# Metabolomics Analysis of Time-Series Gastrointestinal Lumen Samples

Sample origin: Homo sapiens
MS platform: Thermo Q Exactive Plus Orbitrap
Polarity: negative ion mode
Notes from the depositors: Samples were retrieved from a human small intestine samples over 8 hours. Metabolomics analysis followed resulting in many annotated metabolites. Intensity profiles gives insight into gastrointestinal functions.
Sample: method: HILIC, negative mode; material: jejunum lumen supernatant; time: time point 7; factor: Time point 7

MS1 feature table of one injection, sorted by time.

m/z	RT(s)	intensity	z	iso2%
92.926	39	3.6e5	-	-
75.007	39	1.1e5	-	-
85.003	39	9.2e4	-	-
94.923	40	2.4e5	-	-
144.922	40	6.4e5	-	-
116.927	40	4.5e5	-	-
132.866	40	4.1e5	-	-
116.919	40	1.6e5	-	-
98.937	41	1.0e5	-	-
89.023	41	4.2e5	-	-
112.984	42	4.5e5	-	-
101.932	42	2.5e5	-	-
92.926	42	3.6e5	-	-
160.934	42	2.0e5	-	-
102.955	42	1.1e5	-	-
92.926	44	3.4e5	-	-
89.023	44	4.0e5	-	-
96.958	44	1.2e5	-	-
112.984	44	5.0e5	-	-
94.923	44	2.4e5	-	-
116.024	45	1.1e5	-	-
94.923	46	2.4e5	-	-
98.937	46	1.1e5	-	-
132.866	47	4.2e5	-	-
140.984	47	1.1e5	-	-
116.919	47	1.4e5	-	-
61.987	47	6.1e5	-	-
116.927	47	4.6e5	-	-
92.926	47	3.7e5	-	-
160.934	47	2.1e5	-	-
102.955	48	1.0e5	-	-
141.019	48	9.5e4	-	-
89.023	49	4.0e5	-	-
118.003	49	1.0e5	-	-
116.927	49	4.6e5	-	-
92.926	50	3.5e5	-	-
94.923	50	2.4e5	-	-
109.998	50	8.0e4	-	-
90.008	50	5.1e5	1	-
61.987	50	6.0e5	-	-
84.007	50	2.3e5	1	34
96.958	51	1.3e5	-	-
98.947	51	5.2e5	-	-
87.002	51	2.9e5	-	-
100.944	51	1.8e5	-	-
489.276	52	3.4e5	1	6
112.984	52	4.4e5	-	-
132.019	53	1.1e5	1	-
116.919	53	1.3e5	-	-
208.975	53	3.3e5	1	-
203.000	53	1.2e5	-	-
98.937	53	1.1e5	-	-
275.022	54	3.8e5	1	-
102.955	54	1.0e5	-	-
301.997	54	2.6e5	1	-
259.027	54	1.9e5	1	-
116.927	54	4.4e5	-	-
132.866	54	4.0e5	-	-
92.926	54	3.3e5	-	-
94.003	55	5.0e5	-	-
94.923	55	2.2e5	-	-
258.991	55	2.1e5	1	8
229.016	55	6.6e5	1	4
89.023	55	4.1e5	-	-
98.954	55	2.7e5	-	-
85.003	56	9.9e4	-	-
96.958	56	1.2e5	-	-
261.006	56	6.3e5	1	5
132.866	56	4.4e5	-	-
98.937	56	9.6e4	-	-
217.016	56	8.8e4	-	-
218.995	57	1.4e5	1	6
87.007	57	8.9e4	-	-
215.000	57	2.7e5	1	4
423.001	57	1.4e5	1	-
274.986	57	1.2e5	-	-
93.008	58	3.7e5	-	-
92.926	58	2.5e5	-	-
101.932	58	2.5e5	-	-
437.053	58	1.1e5	1	-
206.995	58	8.9e4	-	-
242.996	58	8.0e4	-	-
289.001	58	2.7e5	1	5
246.990	58	1.8e5	1	-
306.990	59	9.3e4	-	-
245.011	59	5.4e5	1	5
101.932	59	2.6e5	-	-
421.058	59	1.5e5	1	-
316.985	59	1.1e5	1	75
64.756	59	9.5e4	-	-
65.013	60	3.8e5	1	-
109.028	60	8.7e4	-	-
163.024	60	1.9e5	1	-
473.280	60	8.8e4	1	-
243.991	60	4.8e5	1	4
94.923	61	1.6e5	-	-
283.027	61	1.0e5	1	-
215.000	62	5.0e5	1	4
116.024	62	2.6e5	1	-
92.926	62	2.4e5	-	-
287.022	62	1.9e5	1	-
84.007	62	1.9e5	-	-
65.997	62	1.3e5	-	-
130.039	62	1.3e5	-	-
206.995	62	1.3e5	-	-
270.991	62	2.7e5	1	-
134.893	62	2.5e5	-	-
335.022	62	1.0e5	-	-
75.007	62	1.0e5	-	-
286.985	62	9.6e4	-	-
277.001	62	8.9e4	-	-
91.028	63	4.9e5	1	-
378.100	63	4.1e5	1	3
101.932	63	2.6e5	-	-
239.128	63	2.2e5	1	-
340.084	63	2.1e5	1	-
242.175	63	2.0e5	-	-
164.045	63	1.5e5	-	-
107.023	63	1.3e5	-	-
353.032	63	1.1e5	-	-
239.059	63	1.0e5	-	-
116.927	63	4.6e5	-	-
133.013	63	2.6e5	-	-
351.016	63	1.4e5	1	-
132.866	63	4.5e5	-	-
377.068	63	2.6e5	1	-
356.116	63	2.2e5	1	-
121.039	63	2.0e5	-	-
91.029	63	1.9e5	1	-
223.133	63	8.3e4	-	-
195.028	64	1.1e5	-	-
234.990	64	1.9e5	-	-
66.008	65	1.3e5	-	-
321.209	65	1.2e5	-	-
263.022	65	3.6e5	1	-
307.193	65	3.3e5	1	-
135.969	65	2.8e5	-	-
243.032	65	2.1e5	1	-
206.995	65	9.5e4	-	-
229.016	65	8.0e4	-	-
423.074	66	3.9e5	1	-
101.932	66	2.9e5	-	-
337.204	66	1.2e5	-	-
98.937	66	1.2e5	-	-
211.096	66	2.2e5	1	-
239.091	66	9.7e4	-	-
116.919	66	1.3e5	-	-
369.027	66	8.5e4	-	-
279.162	67	5.5e5	1	5
109.039	67	1.9e5	1	-
395.006	67	1.5e5	-	-
261.006	68	5.9e5	-	-
222.936	68	5.9e5	-	-
289.001	68	2.8e5	1	-
153.018	68	2.5e5	1	-
138.018	68	1.9e5	-	-
309.173	68	1.5e5	1	-
80.973	68	8.4e4	-	-
155.872	68	2.6e5	-	-
134.893	68	1.8e5	-	-
95.023	68	1.1e5	-	-
346.111	68	1.0e5	-	-
106.039	69	1.1e5	-	-
138.939	69	6.0e5	1	10
287.835	69	5.4e5	1	19
158.899	69	5.3e5	1	4
229.859	69	2.5e5	-	-
155.905	69	2.3e5	-	-
261.043	69	2.3e5	-	-
244.908	69	1.8e5	-	-
200.879	69	1.6e5	-	-
262.986	69	1.4e5	1	-
228.863	69	1.0e5	-	-
201.875	69	1.0e5	-	-
182.873	69	1.0e5	-	-
231.860	69	1.6e5	-	-
233.856	69	8.7e4	-	-
465.302	69	3.9e5	1	-
92.024	69	1.1e5	-	-
115.933	70	8.3e4	-	-
121.028	70	6.4e5	1	-
111.007	70	1.9e5	-	-
271.929	70	1.3e5	-	-
293.175	71	4.8e5	1	-
155.872	71	3.6e5	-	-
132.866	71	2.8e5	-	-
404.919	71	2.4e5	1	-
157.870	71	1.8e5	-	-
98.937	71	1.1e5	-	-
427.994	71	1.0e5	-	-
121.911	71	9.7e4	-	-
203.996	71	3.1e5	-	-
101.932	71	2.9e5	-	-
248.923	71	2.1e5	-	-
171.101	71	1.8e5	1	-
191.963	71	8.8e4	-	-
83.012	71	8.7e4	-	-
124.953	71	8.3e4	-	-
203.000	71	2.0e5	-	-
317.032	71	9.6e4	-	-
